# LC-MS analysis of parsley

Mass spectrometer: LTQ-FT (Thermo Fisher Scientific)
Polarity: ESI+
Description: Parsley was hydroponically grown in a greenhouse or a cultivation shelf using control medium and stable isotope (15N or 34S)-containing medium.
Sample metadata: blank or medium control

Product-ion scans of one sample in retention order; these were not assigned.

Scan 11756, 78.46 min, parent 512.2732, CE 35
#M/Z, Rel. Int.
503.0021, 216
500.5931, 211
495.4069, 149
494.7142, 537
493.7612, 1000
484.3444, 177
477.7993, 173
475.0221, 156
467.6854, 161
466.1343, 324
441.0391, 254
429.7228, 146
382.7612, 162
379.1032, 142
375.7520, 164
366.2493, 126
362.0588, 237
262.1758, 132

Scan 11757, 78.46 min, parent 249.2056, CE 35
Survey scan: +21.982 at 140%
#M/Z, Rel. Int.
231.0632, 139
208.0827, 157
193.1382, 49
174.8290, 78
173.1800, 1000
137.0739, 146
135.0401, 31
123.0094, 42
117.0262, 131
101.0814, 40

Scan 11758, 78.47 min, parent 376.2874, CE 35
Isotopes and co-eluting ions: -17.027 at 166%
#M/Z, Rel. Int.
367.9759, 239
366.9314, 153
358.7863, 450
358.0763, 1000
349.3928, 109
345.1562, 85
341.3210, 731
334.8664, 99
327.2394, 157
324.9633, 69
318.7606, 132
318.0012, 198
314.3445, 74
313.2803, 130
305.2497, 77
299.0945, 72
288.0655, 64
264.9162, 99

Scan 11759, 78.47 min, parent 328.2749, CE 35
#M/Z, Rel. Int.
311.1747, 43
310.2675, 1000
292.2815, 47
286.8623, 47
282.3076, 71
250.2319, 31
228.0751, 38
214.1757, 57

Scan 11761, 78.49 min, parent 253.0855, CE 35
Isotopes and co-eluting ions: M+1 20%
#M/Z, Rel. Int.
239.0023, 50
238.1497, 220
235.2436, 184
225.0638, 180
217.1077, 47
211.0829, 31
206.8800, 49
185.0971, 30
179.1339, 52
175.2006, 64
167.0520, 42
154.1475, 39
151.9787, 123
151.0125, 1000
141.0300, 39
129.0440, 156
109.0373, 64
95.0268, 33

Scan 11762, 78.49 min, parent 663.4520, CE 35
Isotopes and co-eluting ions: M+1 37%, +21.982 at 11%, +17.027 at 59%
#M/Z, Rel. Int.
607.3762, 1000
551.2729, 524
495.3622, 66

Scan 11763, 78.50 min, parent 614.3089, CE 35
#M/Z, Rel. Int.
604.9913, 518
599.6862, 150
597.3654, 253
596.3895, 800
595.4297, 1000
584.2502, 195
581.6067, 284
577.4548, 176
572.8279, 216
567.8978, 560
554.3091, 416
543.3412, 261
542.5563, 150
516.2186, 170
509.7477, 168
458.1239, 206
395.2748, 213
249.1113, 166

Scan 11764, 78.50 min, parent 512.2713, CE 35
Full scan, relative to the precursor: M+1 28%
#M/Z, Rel. Int.
504.0323, 134
503.3563, 125
500.1009, 278
495.3277, 298
494.3190, 1000
493.5631, 577
488.7263, 292
484.3999, 167
470.9111, 255
469.1924, 120
466.3209, 319
463.4150, 139
453.7331, 114
452.6520, 112
424.3506, 149
403.7794, 262
383.3405, 116
369.2620, 151

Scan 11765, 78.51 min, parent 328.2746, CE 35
#M/Z, Rel. Int.
311.0191, 34
310.2901, 1000
309.3282, 187
299.2653, 32
292.2930, 34
286.8920, 53
282.3083, 58
250.3051, 42
214.1975, 41

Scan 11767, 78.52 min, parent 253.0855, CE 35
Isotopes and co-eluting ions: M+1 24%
#M/Z, Rel. Int.
239.1195, 45
238.1642, 144
235.0034, 206
225.2149, 198
224.1383, 30
217.0856, 74
211.0475, 33
197.1246, 47
189.1157, 34
176.9892, 38
166.9895, 42
151.8309, 60
150.9951, 1000
128.9846, 131
122.9947, 35

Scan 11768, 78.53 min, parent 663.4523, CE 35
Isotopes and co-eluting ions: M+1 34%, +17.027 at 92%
#M/Z, Rel. Int.
607.4199, 1000
551.3308, 437
495.3898, 52

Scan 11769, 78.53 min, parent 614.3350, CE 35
#M/Z, Rel. Int.
596.3345, 1000
595.5142, 251
576.2516, 202
567.7563, 166
555.5713, 112
554.8068, 241
533.5546, 124
513.5714, 202
512.5892, 171
498.7731, 468
483.5024, 272
471.7084, 212
372.1625, 138
363.4240, 177
353.3193, 197
325.0028, 178
302.3536, 123
283.2271, 141

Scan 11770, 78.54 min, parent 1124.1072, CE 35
#M/Z, Rel. Int.
1119.7112, 225
1107.4023, 1000
1096.4565, 79
1088.3953, 63
1081.4268, 445
992.2268, 416
990.4497, 163
952.0587, 147
892.1758, 197
880.8234, 220
780.1545, 227
768.0508, 274
736.4756, 156
678.9056, 237
663.7173, 217

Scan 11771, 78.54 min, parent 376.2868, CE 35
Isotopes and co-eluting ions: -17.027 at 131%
#M/Z, Rel. Int.
367.2539, 193
361.1332, 124
359.2003, 750
358.2384, 1000
355.1918, 97
350.0223, 184
346.3398, 207
345.2911, 134
341.4214, 655
340.3920, 215
335.2117, 152
334.3892, 229
332.1790, 143
331.2263, 150
313.2422, 142
247.8855, 181
242.2361, 85
204.1705, 125

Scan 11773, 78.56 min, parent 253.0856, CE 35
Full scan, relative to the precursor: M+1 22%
#M/Z, Rel. Int.
238.1041, 135
235.1690, 226
226.2101, 42
225.0855, 126
212.0245, 42
211.2340, 36
197.1129, 88
169.1660, 32
167.0565, 50
151.9494, 35
151.0679, 1000
128.9358, 93

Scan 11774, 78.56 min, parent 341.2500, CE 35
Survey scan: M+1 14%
#M/Z, Rel. Int.
323.2982, 1000
247.2676, 56
135.1091, 36
121.0829, 36

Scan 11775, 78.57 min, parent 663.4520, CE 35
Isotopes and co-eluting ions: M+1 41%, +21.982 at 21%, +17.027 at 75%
#M/Z, Rel. Int.
607.3737, 1000
551.3253, 562
495.4825, 53

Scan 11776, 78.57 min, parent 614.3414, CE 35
#M/Z, Rel. Int.
609.9361, 224
597.0043, 659
596.2280, 582
595.4221, 1000
582.3473, 496
572.8388, 395
571.4820, 261
568.9600, 426
556.8984, 217
529.3108, 225
437.0973, 277
411.4033, 211
397.4347, 325
389.4459, 284
380.6926, 199
378.9395, 205
325.1934, 194
315.0035, 203

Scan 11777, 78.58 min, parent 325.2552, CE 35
#M/Z, Rel. Int.
307.2502, 338
269.1868, 1000
268.1807, 254
247.1777, 107
211.0911, 35
123.0688, 34
109.0443, 40
95.0023, 31

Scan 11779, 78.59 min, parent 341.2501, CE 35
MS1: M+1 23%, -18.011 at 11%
#M/Z, Rel. Int.
323.2730, 1000
305.2712, 30
247.2090, 57
135.0919, 32
120.9955, 32

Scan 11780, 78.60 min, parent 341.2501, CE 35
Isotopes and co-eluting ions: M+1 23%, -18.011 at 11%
#M/Z, Rel. Int.
325.2853, 1000

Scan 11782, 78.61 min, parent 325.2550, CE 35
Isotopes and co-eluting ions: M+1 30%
#M/Z, Rel. Int.
307.2841, 315
289.2532, 44
269.1716, 1000
268.1909, 326
247.2439, 84
225.1398, 40
213.1068, 42
171.0631, 58

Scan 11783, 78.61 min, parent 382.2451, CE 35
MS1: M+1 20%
#M/Z, Rel. Int.
365.1775, 41
364.2672, 375
363.2527, 1000
341.0755, 42

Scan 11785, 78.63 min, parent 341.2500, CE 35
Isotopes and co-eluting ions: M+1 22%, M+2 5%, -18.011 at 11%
#M/Z, Rel. Int.
323.2444, 1000
135.0533, 33
121.1183, 33

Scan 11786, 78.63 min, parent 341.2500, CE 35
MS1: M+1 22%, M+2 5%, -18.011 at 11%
#M/Z, Rel. Int.
325.2972, 1000
307.1742, 41

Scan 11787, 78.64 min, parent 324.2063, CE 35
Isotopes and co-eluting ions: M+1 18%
#M/Z, Rel. Int.
268.1627, 1000
212.1245, 32

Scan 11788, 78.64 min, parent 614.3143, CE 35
#M/Z, Rel. Int.
605.9850, 153
605.0861, 193
597.1888, 151
596.5784, 752
595.5985, 1000
579.2719, 232
577.6830, 143
571.9276, 189
567.6887, 178
553.5966, 209
551.5196, 176
540.2377, 204
533.4016, 164
516.7711, 168
499.2831, 164
443.4250, 198
433.4247, 161
375.4121, 151

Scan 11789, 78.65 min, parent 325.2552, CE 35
#M/Z, Rel. Int.
307.3045, 332
269.2151, 1000
268.2536, 368
267.1506, 31
247.2583, 113
197.1418, 32
171.0843, 33
169.1939, 31
137.0426, 39
109.0286, 43

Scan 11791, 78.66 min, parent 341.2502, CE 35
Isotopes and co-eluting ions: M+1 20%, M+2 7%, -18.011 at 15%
#M/Z, Rel. Int.
325.3003, 1000
307.3596, 30

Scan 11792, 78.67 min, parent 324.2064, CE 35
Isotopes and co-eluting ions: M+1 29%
#M/Z, Rel. Int.
268.1668, 1000

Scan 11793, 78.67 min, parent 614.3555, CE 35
#M/Z, Rel. Int.
608.0267, 213
597.5463, 278
596.4175, 1000
595.5388, 938
594.4852, 145
591.2023, 253
581.7538, 183
552.8957, 171
541.3677, 292
456.1967, 193
427.1486, 134
397.4155, 282
395.3712, 490
383.1874, 241
377.4219, 141
363.2670, 167
237.2422, 133
227.1954, 139

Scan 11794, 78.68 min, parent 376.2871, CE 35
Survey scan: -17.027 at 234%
#M/Z, Rel. Int.
368.3859, 150
357.3941, 206
347.2267, 103
341.3074, 1000
335.0381, 201
331.2230, 171
327.1165, 259
322.3389, 134
319.1998, 223
299.1583, 152
297.1620, 77
283.0648, 89
260.9447, 85
248.7479, 88
210.9585, 110
195.2063, 89
151.0877, 80
123.0549, 119

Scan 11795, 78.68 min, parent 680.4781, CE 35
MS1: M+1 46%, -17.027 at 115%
#M/Z, Rel. Int.
672.1400, 241
666.3746, 199
664.4946, 189
663.8439, 117
663.1784, 1000
658.2312, 369
657.5038, 309
653.3115, 155
637.7442, 121
605.5681, 115
594.4534, 88
565.0886, 183
551.1987, 165
467.0986, 88
453.4501, 132
424.4899, 106
350.2576, 141
251.1393, 222

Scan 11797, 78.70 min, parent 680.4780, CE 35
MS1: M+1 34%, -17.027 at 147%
#M/Z, Rel. Int.
662.5214, 1000
661.7813, 212
648.9135, 180
644.5461, 264
643.5302, 271
636.6421, 184
634.6488, 179
623.5863, 275
622.3217, 188
603.3857, 206
579.8941, 254
551.5968, 327
524.5336, 251
507.3959, 222
505.7403, 552
501.6046, 264
402.2587, 199
378.4647, 249

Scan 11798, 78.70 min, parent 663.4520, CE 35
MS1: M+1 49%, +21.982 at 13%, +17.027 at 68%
#M/Z, Rel. Int.
645.5732, 36
608.3853, 1000
607.3588, 834
552.4224, 469
551.3699, 393
496.4429, 62
495.2878, 41

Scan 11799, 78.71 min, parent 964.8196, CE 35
#M/Z, Rel. Int.
956.2720, 502
945.5698, 363
942.0112, 409
935.4283, 241
932.5222, 253
929.9000, 225
921.0944, 309
918.0472, 1000
910.9120, 277
896.6669, 222
850.8247, 243
823.5495, 354
810.3138, 267
775.7430, 226
702.2325, 234
684.4472, 523
611.6078, 293
610.4960, 517

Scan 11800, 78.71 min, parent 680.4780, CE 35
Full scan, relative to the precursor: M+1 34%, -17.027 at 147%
#M/Z, Rel. Int.
664.8436, 172
663.7569, 1000
662.9772, 957
649.2635, 270
645.5422, 327
638.3074, 236
637.3370, 292
635.1948, 336
621.7040, 223
589.9951, 155
575.4630, 316
500.9908, 233
480.2794, 201
463.7381, 413
429.3451, 142
379.3757, 165
311.2291, 179
308.8177, 271

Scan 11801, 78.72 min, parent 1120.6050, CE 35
#M/Z, Rel. Int.
1111.5017, 1000
1110.7578, 501
1101.4106, 416
1073.8141, 171
1052.4353, 505
1045.1439, 430
1031.8840, 421
949.2211, 257
909.0573, 71
890.3774, 446
885.5388, 127
878.1323, 127
778.2846, 512

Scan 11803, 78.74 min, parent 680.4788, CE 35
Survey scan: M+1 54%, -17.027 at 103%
#M/Z, Rel. Int.
662.5217, 376
661.8163, 1000
659.4868, 318
657.0659, 376
651.7608, 178
644.1944, 150
636.5359, 220
620.4573, 541
615.1411, 181
585.6262, 182
583.5226, 170
569.8956, 149
562.2087, 334
481.4355, 255
385.8400, 149
373.2602, 250
312.1215, 110
294.9435, 149

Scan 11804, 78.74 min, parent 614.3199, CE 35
#M/Z, Rel. Int.
597.4142, 197
596.2820, 991
595.4273, 1000
581.7410, 207
573.8023, 123
571.4895, 159
567.6672, 730
557.6428, 143
553.6395, 126
552.5289, 565
533.3796, 187
511.3220, 167
438.4536, 183
437.6599, 133
378.6578, 164
377.4389, 138
254.2298, 169
247.7376, 124

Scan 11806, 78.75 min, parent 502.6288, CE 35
#M/Z, Rel. Int.
485.4261, 1000
484.5447, 636
467.4239, 109
466.6624, 128
461.5070, 154
460.7413, 305
457.2717, 154
439.3824, 91
427.8792, 122
423.3513, 148
421.7140, 169
402.4672, 142
365.4109, 72
352.9478, 144
328.9923, 78
279.1743, 98
261.2061, 71
221.1532, 113

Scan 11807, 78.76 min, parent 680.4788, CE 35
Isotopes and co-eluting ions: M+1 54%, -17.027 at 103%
#M/Z, Rel. Int.
671.8919, 158
663.5075, 1000
662.7589, 842
660.8166, 165
638.8730, 413
634.9489, 303
625.3975, 260
621.7508, 147
541.0563, 160
539.5999, 189
525.3660, 146
513.3680, 196
496.5399, 204
423.4114, 156
409.2478, 141
407.4779, 129
381.1596, 151
371.4322, 145

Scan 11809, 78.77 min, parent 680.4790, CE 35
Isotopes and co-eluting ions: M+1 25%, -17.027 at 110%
#M/Z, Rel. Int.
671.6332, 270
670.7699, 158
663.3511, 358
662.6083, 384
661.9634, 1000
657.0622, 379
647.9044, 289
644.2591, 191
639.4205, 185
638.4725, 328
601.4019, 183
599.3283, 397
531.1144, 206
521.6057, 245
484.6812, 164
479.4132, 171
450.2096, 149
308.8331, 144

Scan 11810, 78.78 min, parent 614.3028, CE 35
#M/Z, Rel. Int.
597.5595, 291
596.6689, 1000
595.8580, 972
595.1602, 529
578.0988, 505
573.7545, 480
573.0075, 283
572.0148, 235
509.1153, 234
468.4786, 241
466.4537, 278
438.0234, 344
400.3535, 296
396.6965, 477
395.3905, 322
361.2902, 275
357.1966, 416
234.9998, 242

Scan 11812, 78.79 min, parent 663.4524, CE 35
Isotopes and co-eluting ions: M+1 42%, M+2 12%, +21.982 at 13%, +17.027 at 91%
#M/Z, Rel. Int.
645.5858, 31
608.4094, 1000
607.3871, 919
598.9838, 34
552.2883, 457
551.3141, 358
496.3385, 73
495.3714, 61
445.4487, 93

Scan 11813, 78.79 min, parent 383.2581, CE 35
#M/Z, Rel. Int.
373.9038, 50
365.3197, 1000
347.1744, 37
341.9779, 124
337.2933, 51
327.1256, 77
309.3207, 34
295.3058, 47
195.1505, 34

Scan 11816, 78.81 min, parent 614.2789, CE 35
#M/Z, Rel. Int.
597.4932, 259
596.4057, 1000
595.6400, 706
591.0937, 301
586.0424, 276
580.3660, 160
577.9633, 352
569.3764, 310
568.1474, 216
552.2373, 329
542.7299, 160
395.4509, 302
391.7734, 197
328.9487, 141
313.0660, 133
301.1523, 115
215.0337, 130
177.0144, 111

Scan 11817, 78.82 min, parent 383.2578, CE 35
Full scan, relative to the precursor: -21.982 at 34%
#M/Z, Rel. Int.
374.1312, 50
366.2769, 34
365.3192, 1000
364.4340, 242
341.8412, 59
337.2090, 34
327.3114, 139
325.3755, 53
267.2244, 37
239.0046, 33

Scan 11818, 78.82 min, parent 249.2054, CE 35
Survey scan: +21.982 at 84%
#M/Z, Rel. Int.
231.1166, 208
222.1429, 33
221.1820, 39
208.1060, 220
193.1624, 41
191.0574, 50
175.0837, 110
172.9317, 1000
148.9821, 46
136.9724, 44
135.1064, 31
133.0631, 43
117.0174, 101
115.0981, 221
109.0629, 43
100.9000, 77
95.0572, 87

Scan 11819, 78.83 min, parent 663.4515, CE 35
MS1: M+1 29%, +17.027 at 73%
#M/Z, Rel. Int.
646.4366, 42
645.7297, 53
608.3953, 1000
607.3710, 845
552.3747, 476
551.3007, 345
496.4044, 49
445.4669, 63

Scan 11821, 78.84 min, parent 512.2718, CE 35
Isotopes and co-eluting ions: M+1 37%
#M/Z, Rel. Int.
503.0499, 138
499.6717, 182
495.3185, 231
494.1984, 1000
488.4100, 151
476.3559, 161
412.9667, 115
397.9492, 98
396.1855, 158
393.4746, 97
391.6628, 100
365.9849, 191
338.9761, 178
320.7892, 124
314.0743, 103
282.2415, 199
266.0024, 107
164.0048, 129

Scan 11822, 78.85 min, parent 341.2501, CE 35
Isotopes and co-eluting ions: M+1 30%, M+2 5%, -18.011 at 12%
#M/Z, Rel. Int.
324.2667, 1000
323.2808, 735
248.2254, 31
247.2272, 65
149.1281, 39
147.1101, 31
135.0969, 68
121.0760, 45

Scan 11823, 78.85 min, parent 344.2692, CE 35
#M/Z, Rel. Int.
326.2973, 1000
325.3170, 425
308.3002, 30

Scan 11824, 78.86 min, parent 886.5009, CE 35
#M/Z, Rel. Int.
871.6207, 261
869.3456, 421
868.4577, 847
863.0624, 473
859.2073, 275
849.9779, 540
840.9260, 312
839.8133, 461
830.0894, 177
822.4670, 1000
814.1039, 198
753.8181, 253
750.8264, 183
709.8146, 176
682.6573, 201
657.4659, 300
533.2901, 579
489.5013, 339

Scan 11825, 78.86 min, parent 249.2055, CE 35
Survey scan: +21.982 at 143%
#M/Z, Rel. Int.
231.1722, 160
208.1526, 125
193.0978, 46
190.9386, 37
175.0378, 92
173.0816, 1000
166.9451, 36
135.1433, 40
117.0255, 121
114.9108, 298
95.0054, 39

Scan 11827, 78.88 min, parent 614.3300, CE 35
#M/Z, Rel. Int.
604.7334, 647
597.1870, 310
596.2037, 1000
595.4714, 949
583.5612, 258
572.3834, 590
571.1415, 385
569.8654, 272
568.5533, 432
567.5007, 280
555.6442, 433
553.2316, 297
551.3097, 235
464.1831, 263
458.1642, 567
396.2664, 351
394.2905, 280
351.2637, 367

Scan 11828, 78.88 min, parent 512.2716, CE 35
#M/Z, Rel. Int.
503.4607, 100
495.1867, 386
494.3301, 1000
490.3747, 305
476.3077, 77
466.2061, 122
461.7286, 303
457.7972, 152
455.7026, 74
448.1158, 283
438.3964, 264
434.4050, 79
386.1077, 165
371.0977, 80
354.1130, 186
259.9447, 250
250.8549, 145
218.9794, 81

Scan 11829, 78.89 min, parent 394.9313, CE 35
#M/Z, Rel. Int.
377.1252, 1000
349.2735, 58
348.3971, 51
341.7246, 47
337.3131, 62
335.1903, 62
311.1862, 35
265.3072, 36
187.1491, 35
185.1053, 34

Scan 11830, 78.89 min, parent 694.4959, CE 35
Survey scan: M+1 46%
#M/Z, Rel. Int.
677.5071, 35
675.9277, 65
663.4286, 1000
607.3389, 90

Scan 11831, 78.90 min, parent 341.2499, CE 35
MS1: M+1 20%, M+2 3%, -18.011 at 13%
#M/Z, Rel. Int.
324.2594, 1000
323.2997, 699
248.2217, 33
161.0824, 34
146.9831, 32
135.1243, 35
121.1004, 45
108.9866, 32
